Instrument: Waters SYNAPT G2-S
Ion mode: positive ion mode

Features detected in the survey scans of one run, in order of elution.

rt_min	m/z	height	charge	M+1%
14.50	90.970	4.6e2	-	-
14.50	135.074	4.0e2	-	-
14.50	146.975	4.0e2	-	-
14.50	273.169	3.1e2	-	-
14.50	577.465	2.8e2	-	-
14.50	503.218	2.6e2	-	-
14.50	151.081	2.3e2	-	-
14.51	230.138	4.3e2	-	-
14.51	194.114	4.2e2	-	-
14.51	229.139	4.1e2	-	-
14.51	413.277	3.9e2	-	-
14.51	245.151	3.5e2	-	-
14.51	577.964	3.2e2	-	-
14.51	127.081	2.6e2	-	-
14.51	108.075	2.2e2	-	-
14.51	371.234	1.9e2	-	-
14.55	145.975	2.9e2	-	-
14.55	180.108	2.6e2	-	-
14.60	140.981	4.6e2	-	-
14.60	191.089	4.5e2	-	-
14.60	284.163	3.7e2	-	-
14.60	156.109	3.0e2	-	-
14.60	168.108	2.9e2	-	-
14.60	169.105	2.5e2	-	-
14.60	127.117	2.0e2	-	-
14.63	100.504	4.3e2	-	-
14.63	201.883	2.8e2	-	-
14.69	125.959	4.6e2	-	-
14.69	139.117	3.1e2	-	-
14.69	183.960	1.7e2	-	-
14.74	195.907	3.3e2	-	-
14.74	346.142	2.7e2	-	-
14.74	138.981	2.7e2	-	-
14.74	95.967	2.0e2	-	-
14.76	258.862	2.8e2	-	-
14.81	177.123	2.3e2	-	-
14.84	384.271	1.8e2	-	-
